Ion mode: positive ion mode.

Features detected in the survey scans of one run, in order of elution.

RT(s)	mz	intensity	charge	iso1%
24	139.028	8.1e0	-	-
25	107.952	7.1e0	-	-
26	158.002	1.9e1	-	-
26	111.023	8.1e0	-	-
26	100.927	6.1e0	-	-
28	117.936	2.4e1	-	-
28	241.882	7.1e0	-	-
28	130.967	3.6e1	-	-
29	142.960	7.1e0	-	-
30	143.958	2.1e1	-	-
30	195.911	9.1e0	-	-
30	115.963	7.1e0	-	-
31	106.989	5.1e0	-	-
32	143.962	2.4e1	-	-
32	241.886	1.0e1	-	-
32	145.928	3.0e1	-	-
33	195.922	7.1e0	-	-
34	118.942	1.7e1	-	-
34	102.014	7.1e0	-	-
35	135.947	1.5e1	-	-
36	114.969	8.1e0	-	-
36	159.966	6.1e0	-	-
37	118.945	1.5e1	-	-
37	158.004	1.4e1	-	-
37	195.911	6.1e0	-	-
38	143.956	1.8e1	-	-
38	186.956	2.5e1	-	-
38	114.974	6.4e0	-	-
39	117.937	1.9e1	-	-
39	241.884	1.0e1	-	-
39	102.093	1.8e1	-	-
42	611.887	4.5e1	-	-
42	450.901	4.3e1	-	-
42	105.006	3.8e1	-	-
42	758.815	2.1e1	-	-
42	101.030	1.1e1	-	-
43	296.941	5.1e1	-	-
43	452.898	4.2e1	-	-
43	256.944	3.6e1	-	-
43	222.909	3.5e1	-	-
43	557.856	2.9e1	-	-
43	674.823	2.6e1	-	-
43	756.833	2.4e1	-	-
43	446.815	2.3e1	-	-
43	110.265	2.2e1	-	-
43	583.890	1.8e1	-	-
43	157.025	1.2e1	-	-
43	932.748	8.1e0	-	-
43	485.843	7.1e0	-	-
43	215.916	3.9e1	-	-
43	555.851	3.6e1	-	-
43	116.984	3.2e1	-	-
43	123.042	3.1e1	-	-
43	133.001	3.0e1	-	-
43	451.903	2.7e1	-	-
43	482.846	2.7e1	-	-
43	445.829	2.7e1	-	-
43	127.027	1.4e1	-	-
44	386.910	4.2e1	-	-
44	153.951	1.8e1	-	-
44	151.950	2.1e1	-	-
48	1094.452	4.6e1	-	-
48	192.913	4.1e1	-	-
50	259.113	2.4e1	-	-
51	120.063	4.0e1	-	-
51	610.792	1.6e1	-	-
52	202.950	1.9e1	-	-
52	109.028	1.3e1	-	-
52	252.974	2.7e1	-	-
56	161.089	4.0e1	-	-
56	109.028	3.6e1	-	-
56	134.045	3.6e1	-	-
56	115.040	3.4e1	-	-
56	541.630	2.9e1	-	-
56	525.660	2.4e1	-	-
57	231.097	2.6e1	-	-
57	561.213	2.3e1	-	-
57	272.166	2.3e1	-	-
57	380.786	1.4e1	-	-
57	136.062	5.1e1	-	-
58	805.173	3.1e1	-	-
58	775.118	2.5e1	-	-
58	174.079	2.3e1	-	-
58	531.055	4.3e1	-	-
59	157.013	4.0e1	-	-
60	494.001	2.0e1	-	-
60	337.076	1.8e1	-	-
61	531.066	2.8e1	-	-
61	138.058	2.7e1	-	-
61	105.107	8.1e0	-	-
61	603.088	5.1e0	-	-
61	487.036	1.2e1	-	-
62	261.039	2.7e1	-	-
63	157.010	3.1e1	-	-
63	129.019	9.1e0	-	-
64	277.032	4.7e1	-	-
64	428.036	6.1e0	-	-
65	157.015	3.5e1	-	-
66	451.032	6.1e0	-	-
66	543.127	2.3e1	-	-
66	116.067	9.1e0	-	-
67	322.969	4.7e1	-	-
67	321.966	4.2e1	-	-
67	231.971	2.1e1	-	-
67	393.979	1.9e1	-	-
67	115.039	1.6e1	-	-
67	203.055	1.0e1	-	-
67	149.062	6.8e0	-	-
67	229.971	2.2e1	-	-
67	293.012	1.8e1	-	-
67	134.048	1.0e1	-	-
67	133.061	7.1e0	-	-
68	157.010	3.8e1	-	-
68	365.097	2.9e1	-	-
68	127.043	1.1e1	-	-
68	177.957	1.1e1	-	-
68	129.043	6.1e0	-	-
68	275.994	1.8e1	-	-
69	205.952	3.2e1	-	-
72	127.039	1.3e1	-	-
72	259.958	1.2e1	-	-
72	148.060	3.4e1	-	-
74	396.025	9.1e0	-	-
76	157.011	1.6e1	-	-
77	158.961	2.6e1	-	-
77	169.991	1.3e1	-	-
77	138.055	1.0e1	-	-
77	494.013	5.1e0	-	-
77	259.963	1.1e1	-	-
78	219.100	3.3e1	-	-
78	244.092	1.2e1	-	-
79	136.060	5.3e1	-	-
79	189.043	1.8e1	-	-
79	147.076	1.1e1	-	-
79	495.024	5.1e0	-	-
79	259.956	1.1e1	-	-
80	124.041	2.5e1	-	-
80	128.952	2.5e1	-	-
81	514.135	6.1e0	-	-
81	113.964	3.1e1	-	-
82	157.012	2.0e1	-	-
82	141.021	1.4e1	-	-
83	117.930	1.2e1	-	-
83	129.027	7.1e0	-	-
83	111.028	6.8e0	-	-
84	143.957	1.1e1	-	-
84	143.031	1.9e1	-	-
85	337.085	8.1e0	-	-
85	115.039	1.5e1	-	-
86	158.964	3.1e1	-	-
86	104.054	2.9e1	-	-
86	314.975	8.1e0	-	-
87	348.071	4.0e1	-	-
89	113.025	4.8e1	-	-
89	461.974	4.6e1	-	-
89	141.021	5.2e1	-	-
89	125.023	4.8e1	-	-
89	170.020	2.0e1	-	-
89	116.069	9.1e0	-	-
90	201.956	3.0e1	-	-
90	287.975	2.2e1	-	-
90	338.179	2.1e1	-	-
90	451.982	1.3e1	-	-
90	111.008	5.4e1	1	13
90	157.012	5.1e1	-	-
90	440.979	4.8e1	-	-
90	215.014	4.4e1	-	-
90	187.110	2.9e1	-	-
90	568.140	2.8e1	-	-
90	175.024	2.7e1	-	-
90	130.045	2.7e1	-	-
90	189.039	1.2e1	-	-
91	439.984	4.1e1	-	-
91	335.940	3.1e1	-	-
91	230.991	3.0e1	-	-
91	673.169	3.0e1	-	-
91	322.591	1.7e1	-	-
91	492.901	9.1e0	-	-
91	155.975	8.1e0	-	-
91	147.028	3.0e1	-	-
91	483.999	6.1e0	-	-
92	229.154	5.2e1	-	-
93	113.968	2.7e1	-	-
94	166.074	2.2e1	-	-
94	141.958	5.1e1	-	-
94	158.962	4.6e1	-	-
94	113.965	3.4e1	-	-
94	128.951	2.4e1	-	-
94	335.932	8.1e0	-	-
95	256.128	3.3e1	-	-
96	189.041	8.1e0	-	-
97	130.051	3.1e1	-	-
97	169.018	6.1e0	-	-
98	186.953	8.8e0	-	-
98	170.077	1.1e1	-	-
98	154.969	7.7e0	-	-
100	102.011	7.1e0	-	-
101	139.004	1.5e1	-	-
101	337.099	6.1e0	-	-
101	127.037	9.1e0	-	-
